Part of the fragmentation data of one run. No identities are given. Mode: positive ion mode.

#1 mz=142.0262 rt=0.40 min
(113.9638, 9999)
(131.9745, 6396)
(72.9374, 4741)
(124.9377, 4563)
(90.9477, 3691)
(98.0601, 2167)
(56.9427, 1305)
(95.0604, 1293)
(108.9585, 1113)
(142.0283, 1094)
(128.0195, 867)
(125.0726, 740)
(126.0222, 736)
(100.0244, 670)

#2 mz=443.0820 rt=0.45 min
(307.0431, 9999)
(152.0568, 5541)
(175.0018, 5034)
(308.0464, 1478)
(174.0388, 832)
(309.0418, 812)
(175.1191, 788)
(159.0278, 668)
(306.0802, 502)
(307.0103, 498)

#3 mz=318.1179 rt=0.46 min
(137.0461, 9999)
(182.0815, 3803)
(165.0548, 2981)
(136.0760, 2553)
(138.0501, 562)
(183.0850, 485)
(123.0441, 460)

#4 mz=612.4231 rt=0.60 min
(231.0431, 9999)
(177.0356, 5981)
(355.0747, 5551)
(235.0240, 3559)
(112.0520, 3247)
(131.0466, 1592)
(211.0231, 1531)
(136.0633, 1345)
(152.0585, 1324)
(130.0516, 964)
(201.9362, 959)
(288.0735, 748)
(185.9626, 737)
(226.1768, 731)

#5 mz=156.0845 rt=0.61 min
(156.0850, 9999)
(110.0714, 9389)
(125.0027, 4238)
(127.0452, 1400)
(97.0077, 1260)
(106.9920, 1130)
(95.0605, 637)
(111.0746, 606)

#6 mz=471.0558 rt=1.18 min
(188.0708, 9999)
(205.0972, 2544)
(146.0603, 1589)
(189.0743, 1327)

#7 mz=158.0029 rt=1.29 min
(125.0026, 9999)
(97.0076, 3872)
(106.9919, 3335)
(146.9614, 3059)
(128.9508, 3034)
(55.9349, 2866)
(113.9637, 2798)
(131.9744, 1811)
(135.9456, 1656)
(153.9559, 1615)
(90.9476, 1034)
(125.9610, 984)
(72.9373, 961)
(88.9684, 752)

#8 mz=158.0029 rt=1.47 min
(125.0026, 9999)
(97.0076, 3484)
(106.9919, 3193)
(128.9509, 3183)
(146.9614, 2951)
(55.9349, 2863)
(113.9638, 2746)
(131.9743, 1710)
(135.9455, 1683)
(153.9559, 1526)
(90.9476, 1172)
(125.9610, 1127)
(72.9374, 1038)
(88.9684, 742)

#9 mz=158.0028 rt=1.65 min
(125.0027, 9999)
(97.0076, 3664)
(106.9920, 3259)
(128.9509, 3066)
(146.9614, 2944)
(55.9349, 2612)
(113.9638, 1810)
(135.9456, 1687)
(153.9559, 1571)
(131.9744, 1294)
(125.9611, 938)
(90.9477, 934)
(88.9685, 774)
(72.9373, 758)

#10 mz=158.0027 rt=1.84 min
(125.0026, 9999)
(97.0076, 3957)
(106.9920, 3222)
(128.9509, 2866)
(55.9349, 2805)
(146.9614, 2634)
(113.9638, 1615)
(135.9456, 1532)
(114.1278, 1429)
(153.9559, 1363)
(90.9476, 1003)
(125.9611, 942)
(131.9744, 904)
(72.9374, 740)

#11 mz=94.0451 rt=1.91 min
(71.0294, 9999)
(80.0345, 3476)
(56.9653, 1689)
(72.0281, 1653)
(84.0151, 1412)
(67.0546, 571)
(71.0737, 441)
(81.0339, 418)

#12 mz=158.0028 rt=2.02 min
(125.0027, 9999)
(97.0076, 3750)
(106.9920, 3466)
(128.9509, 3017)
(146.9614, 2780)
(55.9349, 2683)
(113.9637, 1549)
(135.9456, 1512)
(153.9560, 1505)
(131.9744, 1131)
(90.9476, 993)
(125.9611, 799)
(88.9684, 721)
(72.9374, 691)

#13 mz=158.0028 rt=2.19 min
(125.0026, 9999)
(97.0076, 3786)
(106.9919, 3042)
(146.9614, 2646)
(128.9508, 2612)
(55.9349, 2588)
(135.9456, 1463)
(153.9558, 1417)
(113.9637, 1368)
(131.9743, 992)
(90.9476, 892)
(125.9612, 852)
(72.9374, 734)
(88.9683, 559)

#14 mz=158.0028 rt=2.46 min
(125.0026, 9999)
(97.0076, 3945)
(106.9919, 3220)
(146.9614, 2741)
(55.9349, 2715)
(128.9509, 2673)
(135.9455, 1462)
(153.9559, 1332)
(125.9610, 908)
(131.9744, 839)
(113.9638, 738)
(88.9684, 723)
(90.9476, 706)
(72.9374, 553)

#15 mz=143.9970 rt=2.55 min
(122.0193, 9999)
(84.9598, 4848)
(121.9663, 4663)
(99.0440, 4052)
(100.1121, 3501)
(102.9702, 1348)
(71.0494, 978)
(120.9809, 939)
(127.0391, 933)
(97.0076, 779)
(62.9294, 665)
(120.0238, 630)

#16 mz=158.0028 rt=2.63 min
(125.0027, 9999)
(97.0076, 4091)
(106.9920, 3127)
(55.9349, 2680)
(128.9509, 2600)
(146.9614, 2588)
(135.9456, 1402)
(153.9560, 1291)
(113.9637, 963)
(125.9611, 914)
(90.9476, 726)
(72.9373, 704)
(131.9743, 679)
(88.9684, 677)

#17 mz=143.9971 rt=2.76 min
(122.0194, 9999)
(84.9598, 5488)
(121.9663, 5043)
(99.0441, 4772)
(100.1121, 4587)
(102.9703, 1692)
(71.0494, 1216)
(127.0391, 1041)
(120.9810, 1018)
(97.0077, 815)
(62.9295, 601)
(120.0239, 464)

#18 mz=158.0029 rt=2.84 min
(125.0027, 9999)
(97.0076, 3774)
(106.9919, 3003)
(146.9614, 2759)
(55.9349, 2568)
(128.9509, 2492)
(135.9456, 1479)
(153.9561, 1115)
(113.9639, 965)
(125.9611, 826)
(90.9476, 778)
(88.9684, 680)
(131.9744, 657)
(72.9380, 622)

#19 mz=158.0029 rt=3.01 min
(125.0027, 9999)
(97.0076, 3840)
(106.9920, 3230)
(55.9349, 2988)
(146.9614, 2534)
(128.9509, 2436)
(135.9456, 1294)
(153.9559, 1182)
(125.9611, 928)
(113.9638, 857)
(90.9477, 732)
(72.9373, 708)
(131.9745, 676)
(88.9684, 629)

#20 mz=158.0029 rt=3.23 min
(125.0027, 9999)
(97.0076, 3637)
(106.9919, 3017)
(55.9349, 2993)
(128.9509, 2876)
(146.9615, 2722)
(153.9558, 1432)
(135.9456, 1423)
(125.9612, 1061)
(113.9637, 936)
(90.9477, 925)
(131.9743, 856)
(72.9373, 772)
(88.9685, 708)

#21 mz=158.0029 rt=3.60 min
(125.0028, 9999)
(97.0077, 3864)
(146.9615, 3569)
(128.9510, 3540)
(55.9349, 3474)
(106.9921, 2956)
(135.9457, 1698)
(153.9581, 1462)
(90.9486, 950)
(125.9614, 945)
(72.9375, 823)
(113.9651, 823)
(88.9687, 691)
(131.9745, 682)

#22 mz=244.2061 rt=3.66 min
(244.2058, 9999)
(205.1015, 202)
(214.1070, 104)
(88.0765, 88)
(199.9937, 69)
(159.9603, 69)
(228.2344, 66)
(226.2187, 62)
(70.0661, 62)
(196.0950, 61)
(106.8693, 54)

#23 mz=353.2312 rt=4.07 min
(353.2290, 9999)
(308.9024, 821)
(95.0862, 783)
(101.0604, 776)
(109.0656, 702)
(71.0862, 668)
(67.0550, 595)
(157.1036, 555)
(111.0448, 555)
(109.1017, 492)
(317.2169, 473)
(122.0703, 443)
(81.0704, 442)
(99.0811, 437)

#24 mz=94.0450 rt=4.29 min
(71.0294, 9999)
(80.0345, 4440)
(72.0281, 1776)
(67.0544, 763)
(81.0339, 490)

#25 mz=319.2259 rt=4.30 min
(301.2149, 9999)
(93.0699, 5854)
(81.0700, 5273)
(105.0700, 4738)
(171.1166, 4682)
(95.0855, 4387)
(67.0544, 4379)
(131.0858, 4294)
(69.0701, 4084)
(135.0821, 4069)
(79.0544, 4050)
(91.0541, 4040)
(119.0868, 3750)
(109.1024, 3708)

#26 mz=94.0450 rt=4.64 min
(71.0294, 9999)
(80.0345, 3554)
(72.0282, 1544)
(81.0333, 729)
(67.0551, 555)
(91.0018, 490)

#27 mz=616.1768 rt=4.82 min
(616.1768, 9999)
(557.1633, 4692)
(558.1663, 2151)
(498.1505, 1119)
(499.1538, 478)
(559.1693, 334)

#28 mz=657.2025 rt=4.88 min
(616.1768, 9999)
(617.1797, 4782)
(557.1633, 3508)
(558.1666, 1733)
(618.1832, 646)
(498.1501, 514)

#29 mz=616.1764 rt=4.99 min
(616.1766, 9999)
(557.1631, 4516)
(558.1664, 2057)
(498.1501, 1030)
(499.1533, 403)
(104.1071, 293)
(559.1682, 258)

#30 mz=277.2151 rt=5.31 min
(93.0699, 9999)
(135.1170, 9687)
(179.1431, 9203)
(81.0700, 8393)
(121.1013, 8246)
(95.0855, 8051)
(107.0856, 8017)
(71.0858, 6860)
(79.0544, 5903)
(67.0545, 5541)
(99.0804, 5253)
(235.1689, 4284)
(109.1013, 3332)
(91.0542, 3225)

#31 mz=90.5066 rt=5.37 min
(88.0043, 9999)
(89.0020, 5156)
(57.9353, 2206)
(87.0041, 1316)
(56.9652, 882)
(59.9307, 876)
(52.0187, 730)
(84.9457, 512)
(72.9373, 500)
(74.9377, 407)

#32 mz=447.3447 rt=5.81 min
(155.0116, 9999)
(85.0293, 8569)
(183.0433, 7705)
(149.0254, 7207)
(85.0766, 7041)
(85.1018, 6970)
(98.9850, 6358)
(59.0611, 5576)
(184.0761, 5165)
(95.0861, 5161)
(57.0707, 5122)
(123.1181, 5051)
(69.0705, 5039)
(148.9987, 4751)

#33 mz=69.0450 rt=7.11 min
(69.0450, 9999)
(68.0498, 1708)

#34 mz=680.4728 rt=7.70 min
(495.2663, 9999)
(439.2033, 5942)
(551.3294, 4924)
(607.3900, 3791)
(496.2687, 3388)
(383.1405, 3037)
(663.4522, 2433)
(552.3329, 2137)
(608.3944, 1896)
(440.2066, 1709)
(57.0704, 1533)
(664.4565, 1278)
(327.0772, 1050)
(384.1450, 723)

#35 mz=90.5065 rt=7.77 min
(88.0042, 9999)
(89.0018, 4480)
(57.9352, 1373)
(87.0040, 992)
(59.9306, 633)
(84.9457, 580)
(72.9373, 422)

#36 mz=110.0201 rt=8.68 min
(87.0040, 9999)
(96.0092, 1246)
(88.0041, 800)
(97.0095, 612)
(77.9988, 466)

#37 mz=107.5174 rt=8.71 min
(86.0064, 9999)
(67.9352, 2273)
(95.0116, 1648)
(97.0094, 1159)
(88.0052, 611)
(85.0068, 484)
(77.0012, 430)

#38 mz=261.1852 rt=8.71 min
(261.1845, 9999)
(237.9115, 2754)
(57.0707, 2541)
(84.9605, 1999)
(205.1243, 890)
(102.9710, 804)
(116.0534, 629)
(96.9913, 530)
(123.9363, 459)

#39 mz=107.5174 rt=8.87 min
(86.0064, 9999)
(95.0117, 1770)
(67.9352, 1483)
(97.0094, 1037)
(88.0052, 549)

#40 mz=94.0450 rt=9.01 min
(71.0294, 9999)
(80.0346, 2810)
(56.9652, 1866)
(72.0281, 1553)
(84.0150, 1395)
(67.0550, 851)
(81.0338, 622)

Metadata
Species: Mus musculus
MS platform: Q-Exactive
Preparation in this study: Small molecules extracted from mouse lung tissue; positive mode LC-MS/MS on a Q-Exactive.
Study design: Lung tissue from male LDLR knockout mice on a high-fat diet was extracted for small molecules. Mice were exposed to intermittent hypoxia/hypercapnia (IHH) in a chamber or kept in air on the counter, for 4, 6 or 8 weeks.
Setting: On counter
Genotype: LDLR knockout
Time: 6 weeks
Medium: high-fat diet
Material: lung tissue
Treatment: air control
Method: positive mode LC-MS/MS, Q-Exactive
Latitude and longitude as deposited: 32.84 N, 117.26 W
Data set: Mouse Lung Tissue Extract
Tags: Mouse, Lung
